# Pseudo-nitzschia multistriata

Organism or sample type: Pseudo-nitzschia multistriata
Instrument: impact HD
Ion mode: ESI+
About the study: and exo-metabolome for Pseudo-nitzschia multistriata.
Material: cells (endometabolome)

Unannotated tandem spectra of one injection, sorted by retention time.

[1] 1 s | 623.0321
289.9283: 0.06;
331.9415: 0.13;
351.9482: 0.08;
393.9622: 0.19;
413.9695: 0.15;
415.9649: 0.13;
455.9822: 0.16;
457.9756: 0.06;
475.9879: 0.24;
477.9839: 0.38;
540.0031: 0.93;
541.0049: 0.11;
558.0142: 0.30;
623.0322: 1.00

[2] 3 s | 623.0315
289.9288: 0.06;
331.9423: 0.10;
351.9492: 0.08;
373.9537: 0.06;
393.9610: 0.22;
413.9680: 0.14;
415.9643: 0.14;
455.9824: 0.20;
475.9879: 0.20;
477.9842: 0.34;
540.0029: 0.91;
541.0048: 0.11;
558.0157: 0.32;
623.0314: 1.00

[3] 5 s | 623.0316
289.9285: 0.05;
331.9418: 0.11;
351.9484: 0.08;
393.9617: 0.25;
413.9688: 0.17;
415.9642: 0.15;
455.9828: 0.19;
457.9760: 0.07;
475.9883: 0.24;
477.9843: 0.34;
540.0032: 0.96;
541.0099: 0.11;
558.0153: 0.33;
623.0319: 1.00

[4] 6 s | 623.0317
289.9287: 0.05;
331.9428: 0.10;
351.9485: 0.06;
393.9622: 0.19;
413.9706: 0.12;
415.9655: 0.13;
455.9804: 0.19;
457.9787: 0.06;
475.9889: 0.20;
477.9851: 0.34;
540.0027: 0.92;
541.0060: 0.13;
558.0141: 0.32;
623.0322: 1.00

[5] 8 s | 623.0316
289.9290: 0.06;
331.9414: 0.14;
351.9474: 0.11;
393.9626: 0.24;
413.9687: 0.15;
415.9655: 0.14;
455.9809: 0.21;
457.9767: 0.07;
475.9891: 0.24;
477.9853: 0.43;
540.0034: 1.00;
541.0057: 0.13;
558.0164: 0.32;
623.0327: 1.00

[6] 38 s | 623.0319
289.9293: 0.07;
331.9424: 0.11;
351.9496: 0.09;
393.9625: 0.24;
413.9697: 0.13;
415.9647: 0.13;
455.9819: 0.17;
457.9808: 0.07;
475.9888: 0.21;
477.9849: 0.39;
540.0033: 1.00;
541.0064: 0.11;
558.0153: 0.34;
623.0328: 0.97

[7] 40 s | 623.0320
289.9286: 0.07;
331.9421: 0.11;
351.9489: 0.08;
393.9618: 0.21;
413.9709: 0.14;
415.9649: 0.12;
455.9818: 0.22;
457.9770: 0.07;
475.9876: 0.21;
477.9841: 0.38;
540.0032: 0.93;
541.0060: 0.11;
558.0145: 0.30;
623.0323: 1.00

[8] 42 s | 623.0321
289.9292: 0.07;
331.9413: 0.11;
351.9485: 0.08;
393.9627: 0.22;
413.9689: 0.11;
415.9634: 0.13;
455.9817: 0.19;
457.9790: 0.06;
475.9889: 0.22;
477.9850: 0.37;
540.0032: 0.92;
541.0051: 0.10;
558.0148: 0.30;
623.0318: 1.00

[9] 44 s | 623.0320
329.9467: 0.06;
331.9414: 0.11;
351.9504: 0.06;
393.9618: 0.23;
413.9696: 0.14;
415.9661: 0.14;
455.9808: 0.19;
457.9779: 0.06;
475.9876: 0.22;
477.9843: 0.36;
540.0034: 0.95;
541.0062: 0.10;
558.0147: 0.33;
623.0312: 1.00

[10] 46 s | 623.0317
289.9283: 0.06;
331.9413: 0.13;
351.9481: 0.09;
393.9626: 0.21;
413.9683: 0.13;
415.9645: 0.12;
455.9820: 0.17;
457.9768: 0.06;
475.9897: 0.22;
477.9846: 0.36;
540.0027: 0.92;
541.0049: 0.11;
558.0151: 0.35;
623.0323: 1.00

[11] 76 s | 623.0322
289.9300: 0.07;
331.9427: 0.13;
351.9510: 0.07;
393.9634: 0.24;
413.9693: 0.16;
415.9648: 0.15;
455.9816: 0.18;
457.9782: 0.07;
475.9904: 0.25;
477.9859: 0.38;
540.0038: 0.94;
541.0056: 0.14;
558.0155: 0.33;
623.0312: 1.00

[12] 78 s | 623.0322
289.9281: 0.06;
331.9416: 0.10;
351.9489: 0.08;
393.9624: 0.22;
413.9695: 0.12;
415.9654: 0.12;
455.9810: 0.18;
457.9787: 0.06;
475.9884: 0.21;
477.9841: 0.39;
540.0032: 1.00;
541.0076: 0.11;
558.0150: 0.34;
623.0331: 0.96

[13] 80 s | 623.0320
331.9424: 0.10;
351.9493: 0.10;
393.9616: 0.21;
413.9690: 0.15;
415.9647: 0.12;
455.9831: 0.19;
457.9776: 0.06;
475.9892: 0.19;
477.9856: 0.33;
478.9825: 0.05;
540.0034: 0.88;
541.0059: 0.11;
558.0143: 0.33;
623.0318: 1.00

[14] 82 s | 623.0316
289.9282: 0.06;
331.9425: 0.11;
351.9484: 0.08;
393.9628: 0.20;
413.9699: 0.12;
415.9651: 0.12;
455.9824: 0.15;
457.9774: 0.05;
475.9881: 0.19;
477.9853: 0.34;
540.0033: 0.96;
541.0070: 0.12;
558.0143: 0.31;
623.0321: 1.00

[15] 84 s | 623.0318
331.9442: 0.11;
351.9496: 0.07;
393.9617: 0.20;
395.9592: 0.06;
413.9710: 0.14;
415.9655: 0.13;
455.9813: 0.18;
457.9792: 0.06;
475.9886: 0.22;
477.9845: 0.37;
540.0041: 0.91;
541.0071: 0.11;
558.0145: 0.30;
623.0327: 1.00

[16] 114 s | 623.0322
289.9284: 0.08;
331.9412: 0.13;
351.9503: 0.09;
393.9620: 0.23;
413.9689: 0.15;
415.9662: 0.14;
455.9813: 0.17;
457.9767: 0.06;
475.9894: 0.23;
477.9843: 0.37;
540.0028: 0.97;
541.0058: 0.13;
558.0135: 0.33;
623.0323: 1.00

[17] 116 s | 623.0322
289.9286: 0.07;
331.9422: 0.12;
351.9486: 0.11;
373.9562: 0.06;
393.9623: 0.23;
413.9693: 0.13;
415.9662: 0.12;
455.9813: 0.20;
475.9879: 0.23;
477.9840: 0.36;
540.0036: 0.99;
541.0067: 0.13;
558.0150: 0.31;
623.0325: 1.00

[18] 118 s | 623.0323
289.9293: 0.09;
331.9433: 0.11;
351.9494: 0.08;
393.9627: 0.25;
413.9692: 0.15;
415.9651: 0.17;
455.9828: 0.19;
457.9771: 0.05;
475.9881: 0.21;
477.9848: 0.39;
540.0038: 0.94;
541.0074: 0.13;
558.0146: 0.34;
623.0323: 1.00

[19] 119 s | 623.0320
289.9285: 0.06;
331.9393: 0.11;
351.9498: 0.09;
393.9626: 0.20;
413.9680: 0.14;
415.9649: 0.11;
455.9823: 0.19;
457.9772: 0.05;
475.9886: 0.19;
477.9847: 0.34;
540.0035: 0.90;
541.0060: 0.09;
558.0145: 0.28;
623.0319: 1.00

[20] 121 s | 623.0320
289.9282: 0.07;
331.9423: 0.14;
351.9495: 0.08;
393.9620: 0.22;
413.9688: 0.12;
415.9653: 0.12;
455.9814: 0.18;
457.9790: 0.06;
475.9897: 0.21;
477.9846: 0.39;
540.0036: 0.99;
541.0096: 0.10;
558.0138: 0.30;
623.0324: 1.00

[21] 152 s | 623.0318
289.9299: 0.06;
331.9414: 0.11;
351.9519: 0.09;
393.9621: 0.22;
413.9711: 0.16;
415.9655: 0.12;
455.9821: 0.20;
457.9788: 0.06;
475.9877: 0.18;
477.9840: 0.36;
540.0034: 1.00;
541.0044: 0.11;
558.0132: 0.37;
623.0320: 0.90

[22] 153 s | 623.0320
289.9297: 0.05;
331.9414: 0.10;
351.9492: 0.08;
393.9622: 0.22;
413.9677: 0.12;
415.9644: 0.15;
455.9817: 0.21;
457.9775: 0.07;
475.9892: 0.21;
477.9853: 0.36;
540.0040: 0.91;
541.0071: 0.12;
558.0151: 0.31;
623.0329: 1.00

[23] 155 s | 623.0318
289.9278: 0.05;
331.9407: 0.14;
351.9492: 0.08;
393.9628: 0.24;
413.9710: 0.14;
415.9638: 0.14;
455.9824: 0.21;
457.9751: 0.06;
475.9882: 0.19;
477.9836: 0.36;
540.0037: 0.90;
541.0054: 0.13;
558.0150: 0.35;
623.0320: 1.00

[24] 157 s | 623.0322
289.9279: 0.06;
331.9427: 0.11;
351.9503: 0.06;
393.9623: 0.22;
413.9697: 0.16;
415.9647: 0.13;
455.9813: 0.18;
457.9761: 0.06;
475.9881: 0.22;
477.9844: 0.44;
540.0035: 0.95;
541.0057: 0.12;
558.0149: 0.35;
623.0327: 1.00

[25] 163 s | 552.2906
86.0582: 0.08;
104.0735: 0.22;
137.0304: 0.06;
161.0689: 0.04;
184.0494: 1.00;
185.0557: 0.09;
259.0974: 0.04;
278.1719: 0.03;
534.2763: 0.06;
552.2921: 0.09

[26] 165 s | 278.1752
91.0178: 0.38;
105.0359: 0.51;
117.0376: 0.58;
155.0587: 0.39;
178.0532: 0.33;
179.0610: 0.37;
191.0625: 1.00;
192.0685: 0.27;
203.0640: 0.36;
204.0714: 0.37;
205.0795: 0.59;
218.0888: 0.74;
233.1140: 0.71;
278.1753: 0.34

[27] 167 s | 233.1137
91.0182: 0.42;
105.0362: 0.30;
117.0369: 0.27;
178.0537: 0.44;
190.0557: 0.24;
191.0631: 1.00;
192.0688: 0.33;
202.0564: 0.25;
203.0630: 0.87;
204.0723: 0.53;
205.0804: 0.36;
217.0820: 0.46;
218.0887: 0.93;
233.1144: 0.35

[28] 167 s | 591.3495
191.0633: 0.02;
233.1143: 0.11;
278.1751: 1.00;
279.1787: 0.21;
280.1794: 0.02

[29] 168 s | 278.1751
91.0181: 0.49;
105.0361: 0.60;
117.0377: 0.54;
155.0588: 0.36;
178.0530: 0.31;
179.0612: 0.36;
191.0624: 1.00;
192.0682: 0.29;
203.0637: 0.38;
204.0720: 0.35;
205.0798: 0.57;
218.0887: 0.70;
233.1129: 0.51;
278.1746: 0.24

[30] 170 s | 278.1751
91.0178: 0.33;
105.0362: 0.67;
117.0377: 0.58;
129.0396: 0.32;
155.0592: 0.47;
178.0530: 0.38;
179.0600: 0.44;
191.0623: 1.00;
192.0688: 0.29;
203.0624: 0.44;
204.0712: 0.35;
205.0795: 0.56;
218.0887: 0.77;
233.1127: 0.54

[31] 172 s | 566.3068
86.0610: 0.04;
104.0732: 0.24;
124.9679: 0.04;
137.0301: 0.02;
184.0504: 1.00;
185.0546: 0.09;
258.0895: 0.06;
277.1638: 0.04;
534.2788: 0.05;
566.3104: 0.23

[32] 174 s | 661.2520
559.2170: 0.29;
560.2203: 0.14;
561.2173: 0.07;
587.2156: 0.08;
588.2152: 0.06;
589.2167: 0.02;
619.2411: 1.00;
620.2427: 0.55;
621.2419: 0.25;
622.2445: 0.04;
661.2507: 0.23

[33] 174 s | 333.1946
79.0162: 0.03;
91.0193: 0.05;
105.0368: 0.07;
107.0513: 0.11;
109.0679: 1.00;
110.0710: 0.09;
119.0522: 0.05;
127.0803: 0.05;
131.0570: 0.04;
135.0515: 0.31;
136.0544: 0.04;
137.0665: 0.08;
163.0519: 0.08;
164.0559: 0.03

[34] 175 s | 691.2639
513.1680: 0.05;
514.1776: 0.04;
527.1922: 0.03;
600.2202: 0.06;
601.2259: 0.06;
602.2231: 0.03;
614.2375: 0.03;
659.2386: 0.08;
660.2426: 0.16;
661.2450: 0.11;
662.2473: 0.03;
673.2529: 0.09;
674.2571: 0.05;
691.2636: 1.00

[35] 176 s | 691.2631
355.1737: 0.04;
356.1810: 0.04;
513.1715: 0.10;
514.1819: 0.04;
600.2208: 0.08;
601.2276: 0.08;
614.2364: 0.04;
659.2394: 0.10;
660.2422: 0.23;
661.2462: 0.12;
662.2472: 0.07;
673.2521: 0.10;
674.2607: 0.05;
691.2629: 1.00

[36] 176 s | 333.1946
67.0137: 0.04;
81.0316: 0.05;
91.0170: 0.05;
105.0363: 0.05;
107.0515: 0.16;
109.0681: 1.00;
110.0716: 0.09;
117.0381: 0.05;
127.0813: 0.07;
133.0733: 0.04;
135.0509: 0.46;
136.0548: 0.05;
137.0652: 0.05;
163.0486: 0.18

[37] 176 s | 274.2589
88.0385: 0.10;
106.0527: 0.07;
109.0672: 0.04;
230.2271: 0.04;
233.1054: 0.03;
256.2471: 0.15;
257.2506: 0.07;
274.2589: 1.00

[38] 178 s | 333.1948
83.0487: 0.06;
107.0514: 0.23;
109.0681: 1.00;
110.0711: 0.10;
117.0367: 0.08;
119.0540: 0.05;
127.0799: 0.09;
135.0509: 0.69;
136.0548: 0.12;
137.0613: 0.06;
161.0681: 0.07;
163.0492: 0.32;
164.0578: 0.07;
177.0662: 0.05

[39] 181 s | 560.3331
86.0596: 0.08;
104.0726: 0.32;
124.9703: 0.03;
148.0921: 0.02;
184.0500: 1.00;
185.0521: 0.12;
186.0554: 0.03;
258.0957: 0.04;
309.1849: 0.02;
473.1792: 0.02;
542.3226: 0.03;
560.3338: 0.16

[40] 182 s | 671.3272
99.0103: 0.02;
136.0884: 0.01;
149.0680: 0.04;
164.0581: 0.02;
184.0501: 0.03;
421.1223: 0.02;
509.2665: 0.12;
510.2755: 0.02;
523.2212: 0.02;
561.2339: 0.02;
643.2408: 0.02;
657.2524: 0.02;
669.3094: 0.02;
671.3245: 1.00

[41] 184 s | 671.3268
184.0503: 0.04;
347.0800: 0.01;
377.2178: 0.02;
407.1940: 0.01;
509.2708: 0.17;
510.2727: 0.06;
563.2633: 0.01;
622.2734: 0.01;
631.2806: 0.01;
639.2789: 0.01;
644.2394: 0.01;
655.2639: 0.01;
669.3044: 0.01;
671.3248: 1.00

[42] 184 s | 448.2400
93.0333: 0.13;
107.0518: 0.18;
109.0685: 0.10;
119.0547: 0.07;
121.0697: 0.08;
123.0491: 0.07;
133.0740: 0.10;
135.0877: 0.36;
142.0024: 0.09;
172.9949: 0.10;
215.1594: 0.11;
276.2173: 0.26;
307.2141: 1.00;
308.2178: 0.16

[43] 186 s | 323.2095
91.0178: 0.61;
93.0342: 0.45;
105.0361: 0.83;
107.0515: 0.46;
119.0546: 0.57;
121.0695: 0.72;
131.0553: 0.62;
133.0715: 1.00;
135.0874: 0.65;
143.0563: 0.34;
145.0724: 0.49;
147.0893: 0.83;
171.0916: 0.50;
213.1434: 0.59

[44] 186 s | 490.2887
86.0595: 0.07;
95.0494: 0.02;
104.0724: 0.28;
124.9683: 0.10;
133.0703: 0.02;
147.0890: 0.02;
184.0498: 1.00;
185.0524: 0.06;
258.0934: 0.03;
307.2112: 0.03;
472.2784: 0.03;
490.2851: 0.05

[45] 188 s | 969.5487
121.0697: 0.10;
131.0558: 0.11;
133.0711: 0.34;
135.0873: 0.15;
147.0883: 0.26;
203.1572: 0.11;
213.1431: 0.70;
214.1471: 0.10;
231.1550: 1.00;
232.1579: 0.15;
249.1681: 0.08;
305.1985: 0.11;
323.2099: 0.65;
324.2151: 0.17

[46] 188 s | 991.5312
104.0721: 0.03;
184.0492: 0.15;
231.1548: 0.03;
309.2296: 0.03;
324.2187: 0.02;
492.3020: 0.04;
498.2875: 0.05;
507.2521: 1.00;
508.2536: 0.28;
509.2648: 0.06;
512.2659: 0.03;
516.3034: 0.13;
517.3068: 0.04

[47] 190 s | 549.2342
119.0533: 0.18;
121.0693: 0.29;
131.0544: 0.25;
133.0713: 0.65;
135.0869: 0.36;
147.0885: 0.49;
171.0903: 0.20;
203.1569: 0.21;
213.1433: 1.00;
214.1467: 0.19;
231.1561: 0.78;
232.1592: 0.21;
233.1689: 0.18;
323.2108: 0.49

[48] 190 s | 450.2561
83.0478: 0.06;
91.0207: 0.07;
95.0489: 0.10;
105.0360: 0.08;
109.0658: 0.08;
119.0534: 0.07;
135.0874: 0.12;
137.1030: 0.08;
184.0473: 0.10;
217.1742: 0.16;
278.2329: 0.22;
309.2287: 1.00;
310.2328: 0.15;
311.2391: 0.06

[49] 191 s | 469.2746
79.0158: 0.32;
84.9906: 0.51;
91.0033: 0.35;
93.0330: 0.49;
96.9931: 0.90;
107.0518: 0.35;
121.0697: 0.42;
127.0083: 0.37;
131.0557: 0.39;
135.0871: 1.00;
173.1087: 0.34;
184.0501: 0.61;
215.1586: 0.33;
307.2147: 0.64

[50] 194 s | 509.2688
86.0588: 0.07;
104.0734: 0.18;
124.9661: 0.04;
128.0103: 0.12;
141.0214: 0.03;
184.0500: 1.00;
185.0526: 0.15;
186.0540: 0.04;
216.0606: 0.05;
488.3119: 0.05;
506.3239: 0.06;
507.2517: 0.05;
507.3254: 0.03;
509.2653: 0.15

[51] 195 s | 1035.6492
104.0730: 0.27;
184.0503: 0.57;
185.0533: 0.07;
494.3208: 1.00;
495.3232: 0.29;
496.3243: 0.05;
508.3383: 0.03;
516.3011: 0.07;
518.3211: 0.13;
519.3252: 0.03;
524.3048: 0.06;
542.3214: 0.89;
543.3265: 0.23;
1035.6512: 0.14

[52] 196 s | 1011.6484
104.0725: 0.25;
184.0497: 0.44;
185.0526: 0.04;
457.2285: 0.14;
494.3206: 1.00;
495.3218: 0.23;
496.3295: 0.06;
500.3054: 0.05;
516.3046: 0.31;
517.3065: 0.12;
518.3204: 0.72;
519.3252: 0.19;
520.3300: 0.05;
1011.6523: 0.09

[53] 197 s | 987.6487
104.0730: 0.09;
184.0507: 0.27;
359.2467: 0.02;
361.2689: 0.03;
476.3035: 0.06;
477.3088: 0.03;
494.3215: 1.00;
495.3244: 0.30;
496.3226: 0.04;
511.2851: 0.03;
987.6506: 0.04

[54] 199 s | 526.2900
91.0177: 0.14;
93.0341: 0.10;
105.0358: 0.13;
107.0529: 0.09;
117.0382: 0.09;
119.0533: 0.16;
131.0551: 0.18;
133.0712: 0.11;
145.0731: 0.12;
157.0752: 0.09;
159.0907: 0.11;
354.2686: 0.27;
385.2652: 1.00;
386.2699: 0.33

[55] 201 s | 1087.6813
104.0723: 0.28;
184.0496: 1.00;
185.0514: 0.08;
321.1740: 0.05;
381.1945: 0.08;
502.3194: 0.08;
520.3392: 0.79;
521.3361: 0.26;
542.3160: 0.06;
568.3336: 0.44;
569.3484: 0.11;
570.3534: 0.17;
590.3219: 0.06

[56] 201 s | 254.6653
96.0329: 0.17;
97.0409: 0.11;
109.9745: 0.09;
127.0018: 1.00;
128.0099: 0.65;
129.0170: 0.19;
137.0643: 0.18;
139.0035: 0.35;
141.0195: 0.61;
167.0025: 0.11;
169.0427: 0.09;
170.0511: 0.10;
185.0138: 0.37;
216.0591: 0.48

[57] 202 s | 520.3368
86.0591: 0.05;
104.0731: 0.22;
124.9698: 0.10;
135.0891: 0.02;
184.0494: 1.00;
185.0541: 0.04;
502.3278: 0.03;
520.3352: 0.06

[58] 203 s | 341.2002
105.0364: 0.09;
119.0540: 0.10;
131.0560: 0.32;
132.0585: 0.06;
133.0719: 0.06;
135.0491: 0.06;
156.0682: 0.07;
157.0711: 0.08;
159.0543: 1.00;
160.0572: 0.16;
171.0927: 0.09;
181.0762: 0.06;
197.1085: 0.08;
281.1783: 0.11

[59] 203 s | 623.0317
287.9326: 0.08;
289.9306: 0.06;
331.9420: 0.08;
353.9445: 0.06;
393.9615: 0.21;
413.9712: 0.12;
415.9647: 0.12;
455.9806: 0.20;
475.9856: 0.17;
477.9854: 0.36;
540.0030: 0.83;
541.0066: 0.13;
558.0121: 0.28;
623.0305: 1.00

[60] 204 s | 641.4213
119.0533: 0.39;
121.0694: 0.34;
145.0725: 0.40;
149.0684: 0.34;
157.0738: 0.57;
159.0904: 0.34;
165.0659: 0.74;
171.0919: 0.48;
203.1209: 0.52;
215.1235: 0.34;
221.1330: 0.88;
223.1283: 0.34;
549.3550: 1.00;
641.4228: 0.76

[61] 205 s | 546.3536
86.0584: 0.05;
104.0730: 0.29;
105.0771: 0.02;
124.9686: 0.08;
146.9540: 0.03;
184.0496: 1.00;
185.0515: 0.09;
258.0921: 0.04;
311.2430: 0.03;
485.2563: 0.03;
528.3453: 0.03;
546.3539: 0.11

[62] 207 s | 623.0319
289.9276: 0.06;
331.9394: 0.11;
351.9508: 0.09;
393.9612: 0.21;
413.9698: 0.15;
415.9620: 0.11;
455.9804: 0.17;
457.9781: 0.10;
475.9868: 0.21;
477.9844: 0.36;
540.0029: 0.95;
541.0035: 0.10;
558.0150: 0.29;
623.0315: 1.00

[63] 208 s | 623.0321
289.9305: 0.09;
331.9407: 0.10;
351.9517: 0.08;
393.9607: 0.14;
413.9698: 0.11;
415.9658: 0.10;
455.9826: 0.16;
457.9791: 0.08;
475.9871: 0.23;
477.9862: 0.31;
540.0026: 0.94;
541.0046: 0.12;
558.0135: 0.37;
623.0317: 1.00

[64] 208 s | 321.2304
109.0342: 0.13;
109.0696: 0.11;
121.0345: 0.10;
121.0696: 0.13;
131.0563: 0.10;
133.0715: 0.21;
135.0501: 0.72;
135.0862: 0.11;
147.0891: 0.12;
149.0708: 0.14;
150.0757: 0.14;
151.0843: 0.56;
163.0855: 0.10;
321.2305: 1.00

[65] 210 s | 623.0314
331.9419: 0.08;
351.9517: 0.05;
393.9651: 0.16;
413.9680: 0.11;
415.9640: 0.09;
455.9803: 0.14;
457.9771: 0.06;
475.9889: 0.18;
477.9862: 0.30;
540.0034: 0.72;
541.0088: 0.10;
558.0135: 0.27;
609.2697: 0.05;
623.0312: 1.00

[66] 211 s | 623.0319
289.9278: 0.07;
331.9412: 0.12;
351.9503: 0.09;
393.9632: 0.16;
413.9716: 0.16;
415.9673: 0.15;
455.9816: 0.19;
457.9761: 0.10;
475.9901: 0.20;
477.9825: 0.38;
540.0032: 0.79;
541.0141: 0.12;
558.0157: 0.30;
623.0309: 1.00

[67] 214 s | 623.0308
289.9283: 0.09;
331.9391: 0.10;
351.9479: 0.13;
393.9631: 0.23;
413.9699: 0.11;
415.9665: 0.10;
455.9804: 0.18;
457.9744: 0.08;
475.9893: 0.21;
477.9841: 0.31;
540.0027: 0.96;
541.0058: 0.15;
558.0153: 0.30;
623.0321: 1.00

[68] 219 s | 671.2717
109.0683: 0.09;
184.0485: 0.16;
509.2103: 0.05;
535.2327: 0.07;
569.2357: 0.11;
577.2443: 0.11;
578.2470: 0.08;
597.2341: 0.06;
605.2363: 0.15;
637.2662: 1.00;
638.2708: 0.43;
639.2709: 0.10;
669.2895: 0.23;
671.2710: 0.20

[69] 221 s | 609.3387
237.0892: 0.02;
519.2312: 0.05;
520.2389: 0.03;
547.2653: 0.04;
548.2729: 0.02;
549.1820: 0.03;
549.2501: 0.04;
550.2474: 0.02;
577.2422: 0.02;
591.2581: 0.10;
592.2616: 0.03;
606.4365: 0.04;
607.2950: 0.21;
609.3378: 1.00

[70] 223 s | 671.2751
184.0504: 0.05;
280.1422: 0.05;
551.2625: 0.04;
595.2518: 0.10;
599.2817: 0.05;
600.2170: 0.04;
609.2703: 0.04;
615.2451: 1.00;
616.2486: 0.44;
617.2369: 0.09;
637.2651: 0.12;
638.2741: 0.08;
639.2795: 0.07;
669.2977: 0.32

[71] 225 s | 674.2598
184.0504: 0.08;
469.1833: 0.02;
513.1741: 0.12;
514.1783: 0.05;
557.2385: 0.04;
595.2526: 0.23;
596.2554: 0.05;
600.2205: 0.07;
601.2263: 0.04;
615.2452: 1.00;
616.2481: 0.52;
617.2413: 0.51;
618.2433: 0.15

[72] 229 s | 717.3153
511.2659: 0.27;
555.2593: 0.28;
556.2654: 0.18;
581.2727: 0.22;
598.2768: 0.57;
599.2797: 0.23;
613.3022: 0.22;
625.2686: 0.45;
626.2704: 0.18;
653.2641: 0.14;
685.2889: 0.80;
686.2925: 0.27;
699.3058: 0.23;
717.3181: 1.00

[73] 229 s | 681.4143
467.2893: 0.08;
527.3095: 0.13;
528.3203: 0.05;
576.2341: 0.06;
603.3788: 0.14;
604.3875: 0.09;
619.2601: 0.05;
621.3919: 0.10;
623.2839: 0.05;
636.2598: 0.13;
637.2612: 0.06;
651.2815: 0.32;
652.2888: 0.16;
681.4158: 1.00

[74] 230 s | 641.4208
109.0679: 1.00;
147.0527: 0.69;
149.0680: 0.85;
171.0928: 0.32;
215.1229: 0.46;
275.1555: 0.31;
523.2313: 0.74;
524.2419: 0.32;
539.2690: 0.44;
567.2581: 0.42;
583.2520: 0.74;
584.2622: 0.39;
599.2863: 0.87;
611.2461: 0.75

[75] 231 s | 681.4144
184.0504: 0.19;
264.2530: 0.08;
519.2362: 0.19;
520.2455: 0.06;
527.3160: 0.11;
536.2494: 0.11;
551.2300: 0.10;
583.2515: 0.18;
603.3811: 0.12;
604.3831: 0.10;
611.2470: 0.18;
623.2659: 0.08;
651.2544: 0.13;
681.4120: 1.00

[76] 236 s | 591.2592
460.2198: 0.07;
461.2263: 0.06;
473.2280: 0.04;
487.2456: 0.08;
505.2202: 0.06;
529.2203: 0.05;
530.2265: 0.04;
531.2362: 0.14;
532.2418: 0.10;
533.2521: 0.58;
534.2550: 0.18;
564.2359: 0.04;
589.2443: 0.34;
591.2593: 1.00

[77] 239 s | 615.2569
123.0119: 0.08;
495.2289: 0.12;
510.2068: 0.12;
522.2255: 0.10;
525.2298: 0.07;
526.2438: 0.16;
539.2372: 1.00;
540.2375: 0.37;
541.2405: 0.08;
543.1908: 0.09;
555.2281: 0.07;
581.2410: 0.29;
612.2798: 0.08;
613.2654: 0.73

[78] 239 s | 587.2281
455.2159: 0.08;
456.2221: 0.05;
481.1980: 0.04;
482.2043: 0.07;
483.2130: 0.17;
484.2178: 0.12;
500.2151: 0.05;
511.2093: 0.19;
512.2117: 0.07;
527.2037: 0.13;
528.2075: 0.06;
543.2369: 0.15;
544.2402: 0.05;
587.2275: 1.00

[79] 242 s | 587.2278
455.2175: 0.07;
456.2256: 0.05;
482.2014: 0.06;
483.2126: 0.20;
484.2179: 0.09;
500.2178: 0.05;
511.2100: 0.16;
512.2131: 0.07;
527.2015: 0.13;
528.2066: 0.06;
533.2509: 0.05;
543.2379: 0.14;
544.2378: 0.06;
587.2287: 1.00

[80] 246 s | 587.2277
455.2161: 0.07;
481.1964: 0.05;
482.1998: 0.06;
483.2136: 0.20;
484.2195: 0.14;
500.2170: 0.05;
511.2083: 0.19;
512.2144: 0.06;
525.2459: 0.07;
527.2038: 0.15;
543.2368: 0.14;
544.2400: 0.05;
585.2716: 0.08;
587.2276: 1.00

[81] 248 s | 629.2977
508.2459: 0.14;
509.2480: 0.19;
510.2560: 0.27;
511.2646: 0.21;
525.2828: 0.15;
537.2470: 0.77;
538.2535: 0.36;
542.2877: 0.10;
554.2562: 0.10;
569.2753: 1.00;
570.2772: 0.37;
597.2687: 0.52;
598.2789: 0.21;
629.2984: 0.83

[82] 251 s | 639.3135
423.2072: 0.23;
438.2309: 0.26;
479.2408: 0.27;
519.2359: 0.30;
551.2640: 1.00;
552.2670: 0.53;
566.2881: 0.57;
567.2833: 0.29;
579.2673: 0.33;
579.2974: 0.45;
580.2706: 0.44;
593.2698: 0.33;
621.2682: 0.45;
622.2713: 0.30

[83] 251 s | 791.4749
133.0712: 0.01;
146.9527: 0.02;
184.0494: 0.26;
305.1992: 0.01;
467.2613: 0.01;
489.2411: 0.28;
490.2448: 0.08;
491.2464: 0.02;
543.2904: 0.09;
544.2933: 0.03;
545.2972: 0.01;
613.4216: 0.04;
737.4137: 0.01;
791.4750: 1.00

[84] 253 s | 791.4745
146.9527: 0.04;
184.0498: 0.23;
194.9791: 0.05;
305.2009: 0.03;
489.2415: 0.40;
490.2414: 0.10;
543.2925: 0.18;
544.2900: 0.04;
591.4393: 0.03;
607.2904: 0.07;
608.2981: 0.05;
613.4198: 0.15;
737.4116: 0.05;
791.4716: 1.00

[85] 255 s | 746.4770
86.0594: 0.10;
146.9534: 1.00;
164.9678: 0.06;
184.0484: 0.22;
311.2462: 0.06;
541.4235: 0.33;
542.4234: 0.12;
563.4054: 0.93;
564.4072: 0.47;
565.4152: 0.06;
687.3983: 0.52;
688.4044: 0.24;
689.4008: 0.07;
746.4781: 0.55

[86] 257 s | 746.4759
86.0580: 0.12;
146.9532: 0.73;
184.0497: 0.93;
237.2093: 0.07;
433.1642: 0.07;
541.4187: 0.42;
542.4255: 0.10;
563.4069: 1.00;
564.4075: 0.34;
687.4016: 0.41;
688.4108: 0.16;
743.4711: 0.63;
744.4764: 0.54;
746.4777: 0.38

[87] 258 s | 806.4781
120.9349: 0.10;
124.9690: 0.03;
163.9816: 0.15;
184.0501: 1.00;
185.0528: 0.12;
461.2059: 0.05;
643.4794: 0.04;
665.4548: 0.27;
666.4574: 0.16;
667.4649: 0.03;
763.4343: 0.10;
764.4370: 0.04;
804.5640: 0.04;
806.4900: 0.10

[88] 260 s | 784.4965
95.0488: 0.03;
131.0554: 0.04;
163.9808: 0.06;
184.0500: 1.00;
185.0544: 0.10;
201.1434: 0.03;
215.1566: 0.04;
307.2137: 0.16;
359.2478: 0.10;
641.4545: 0.09;
642.4572: 0.05;
643.4728: 0.10;
644.4753: 0.07;
739.4361: 0.04

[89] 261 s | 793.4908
91.0023: 0.01;
100.9858: 0.01;
184.0508: 0.04;
194.9818: 0.01;
307.2160: 0.02;
308.2179: 0.01;
469.2763: 0.01;
491.2569: 0.25;
492.2624: 0.06;
493.2606: 0.01;
543.2900: 0.11;
544.2915: 0.03;
791.4733: 0.01;
793.4908: 1.00

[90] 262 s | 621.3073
291.9225: 0.09;
331.9374: 0.17;
373.9575: 0.13;
393.9610: 0.18;
413.9679: 0.13;
415.9642: 0.14;
455.9833: 0.23;
457.9753: 0.12;
475.9868: 0.31;
477.9846: 0.40;
540.0040: 1.00;
541.0125: 0.19;
558.0116: 0.38;
621.3083: 0.17

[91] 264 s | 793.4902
133.0714: 0.06;
146.9535: 0.43;
164.9657: 0.11;
184.0505: 0.63;
185.0553: 0.06;
194.9795: 0.10;
309.2276: 0.10;
437.2039: 0.10;
491.2608: 0.16;
593.4628: 0.18;
615.4391: 1.00;
616.4332: 0.06;
739.4356: 0.29;
793.4808: 0.33
